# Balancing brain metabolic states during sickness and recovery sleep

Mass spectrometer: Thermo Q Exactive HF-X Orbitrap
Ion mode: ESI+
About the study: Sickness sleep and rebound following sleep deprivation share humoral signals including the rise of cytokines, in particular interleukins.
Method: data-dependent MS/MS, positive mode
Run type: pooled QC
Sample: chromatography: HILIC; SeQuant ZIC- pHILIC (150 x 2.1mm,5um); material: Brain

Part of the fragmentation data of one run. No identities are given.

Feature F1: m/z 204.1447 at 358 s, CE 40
Tall [30-100%] at m/z 85.0283.
Medium [5-30%] at m/z 60.0809,145.0495.
Short [0-5%] at m/z 144.1017.

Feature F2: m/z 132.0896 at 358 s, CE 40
Tall [30-100%] at m/z 86.0963.
Short [0-5%] at m/z 114.0918.

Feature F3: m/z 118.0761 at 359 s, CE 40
Tall [30-100%] at m/z 58.0652,59.0730.

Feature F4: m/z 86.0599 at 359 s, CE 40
Tall [30-100%] at m/z 86.0599.
Short [0-5%] at m/z 69.0333.

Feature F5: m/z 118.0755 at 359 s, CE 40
Tall [30-100%] at m/z 58.0652,59.0730.

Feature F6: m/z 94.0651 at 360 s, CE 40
Tall [30-100%] at m/z 94.0650.
Short [0-5%] at m/z 68.7988,69.7776,70.7334,71.2509,71.4658,77.1205.

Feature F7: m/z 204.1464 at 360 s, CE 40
Tall [30-100%] at m/z 85.0282.
Medium [5-30%] at m/z 60.0808,145.0494.
Short [0-5%] at m/z 144.1015.

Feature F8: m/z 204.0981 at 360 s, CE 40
Tall [30-100%] at m/z 85.0282.
Medium [5-30%] at m/z 60.0808,145.0493.
Short [0-5%] at m/z 144.1017.

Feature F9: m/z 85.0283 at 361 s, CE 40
Tall [30-100%] at m/z 85.0283.
Medium [5-30%] at m/z 57.0337.

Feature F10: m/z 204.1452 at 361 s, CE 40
Tall [30-100%] at m/z 85.0283.
Medium [5-30%] at m/z 60.0809,145.0493.
Short [0-5%] at m/z 144.1023.

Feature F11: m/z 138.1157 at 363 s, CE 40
Tall [30-100%] at m/z 91.1068.
Medium [5-30%] at m/z 92.1098.
Short [0-5%] at m/z 118.0387,138.1145.

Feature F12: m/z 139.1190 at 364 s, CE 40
Tall [30-100%] at m/z 92.1100.
Medium [5-30%] at m/z 139.1227.
Short [0-5%] at m/z 121.0396.

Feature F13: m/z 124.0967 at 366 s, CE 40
Tall [30-100%] at m/z 83.0603.
Medium [5-30%] at m/z 60.0752,107.0601.

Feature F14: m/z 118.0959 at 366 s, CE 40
Tall [30-100%] at m/z 58.0651,59.0730.

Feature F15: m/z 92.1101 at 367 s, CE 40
Tall [30-100%] at m/z 74.0865,92.1102.
Medium [5-30%] at m/z 55.6746,71.7858,89.8439.

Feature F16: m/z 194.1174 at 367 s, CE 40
Tall [30-100%] at m/z 72.0806,123.0108.
Medium [5-30%] at m/z 71.0728,135.0436,147.0804,194.1173.
Short [0-5%] at m/z 56.0496,59.0492,70.0652,84.0806.

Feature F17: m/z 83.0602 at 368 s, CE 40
Tall [30-100%] at m/z 55.0543,83.0602.

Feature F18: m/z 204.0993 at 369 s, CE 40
Tall [30-100%] at m/z 85.0282.
Medium [5-30%] at m/z 60.0808,145.0493.
Short [0-5%] at m/z 144.1018.

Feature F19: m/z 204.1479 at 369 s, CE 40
Tall [30-100%] at m/z 85.0282.
Medium [5-30%] at m/z 60.0808,145.0494.
Short [0-5%] at m/z 144.1019.

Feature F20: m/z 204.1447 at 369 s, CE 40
Tall [30-100%] at m/z 85.0282.
Medium [5-30%] at m/z 60.0808,145.0493.
Short [0-5%] at m/z 144.1019.

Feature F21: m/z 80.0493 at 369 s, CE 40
Tall [30-100%] at m/z 80.0493.
Short [0-5%] at m/z 80.0246.

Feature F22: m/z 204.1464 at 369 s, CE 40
Tall [30-100%] at m/z 85.0282.
Medium [5-30%] at m/z 60.0808,145.0492.
Short [0-5%] at m/z 144.1015.

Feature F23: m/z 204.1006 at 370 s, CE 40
Tall [30-100%] at m/z 85.0283.
Medium [5-30%] at m/z 60.0808,145.0494.
Short [0-5%] at m/z 144.1018.

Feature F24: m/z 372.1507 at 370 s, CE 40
Tall [30-100%] at m/z 137.0456.
Medium [5-30%] at m/z 283.2611.
Short [0-5%] at m/z 55.4674,66.7441,85.4848,141.9712.

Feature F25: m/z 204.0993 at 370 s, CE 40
Tall [30-100%] at m/z 85.0283.
Medium [5-30%] at m/z 60.0808,145.0495.
Short [0-5%] at m/z 144.1017.

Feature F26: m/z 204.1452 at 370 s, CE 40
Tall [30-100%] at m/z 85.0283.
Medium [5-30%] at m/z 60.0808,145.0495.
Short [0-5%] at m/z 144.1017.

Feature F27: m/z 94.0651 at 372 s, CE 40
Tall [30-100%] at m/z 94.0650.
Short [0-5%] at m/z 71.4035,80.0981,80.3120.

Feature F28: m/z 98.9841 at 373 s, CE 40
Tall [30-100%] at m/z 98.9841.
Medium [5-30%] at m/z 82.0286.
Short [0-5%] at m/z 55.0180,57.0338,71.0492.

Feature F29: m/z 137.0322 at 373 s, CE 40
Tall [30-100%] at m/z 94.0399,110.0349,119.0352.
Medium [5-30%] at m/z 82.0398.

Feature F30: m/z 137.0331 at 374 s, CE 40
Tall [30-100%] at m/z 94.0399,110.0349,119.0352.
Medium [5-30%] at m/z 82.0400.

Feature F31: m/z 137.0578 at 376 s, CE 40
Tall [30-100%] at m/z 94.0399,110.0347,119.0352.

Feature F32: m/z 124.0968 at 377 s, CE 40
Tall [30-100%] at m/z 83.0603.
Medium [5-30%] at m/z 60.0747,107.0603.

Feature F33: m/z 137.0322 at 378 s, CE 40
Tall [30-100%] at m/z 94.0400,110.0348,119.0351.

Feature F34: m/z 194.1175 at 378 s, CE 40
Tall [30-100%] at m/z 72.0807,123.0109.
Medium [5-30%] at m/z 71.0729,135.0436,147.0802,194.1171.
Short [0-5%] at m/z 56.0495,59.0492,70.0651,84.0808,141.0209,176.9702.

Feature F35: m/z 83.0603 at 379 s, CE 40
Tall [30-100%] at m/z 55.0544,83.0604.

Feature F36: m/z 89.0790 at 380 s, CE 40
Tall [30-100%] at m/z 72.0443,89.0789.
Short [0-5%] at m/z 60.0447.

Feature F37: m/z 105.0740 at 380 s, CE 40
Tall [30-100%] at m/z 77.0385,95.0490.
Medium [5-30%] at m/z 79.0540,87.0631.

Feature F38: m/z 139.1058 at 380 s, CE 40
Tall [30-100%] at m/z 92.1101.
Medium [5-30%] at m/z 74.0867.
Short [0-5%] at m/z 121.0397.

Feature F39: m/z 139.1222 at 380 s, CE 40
Tall [30-100%] at m/z 92.1102.
Medium [5-30%] at m/z 74.0866,139.1229.
Short [0-5%] at m/z 121.0396.

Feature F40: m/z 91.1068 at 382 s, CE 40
Tall [30-100%] at m/z 65.0386,73.0833,91.1069.
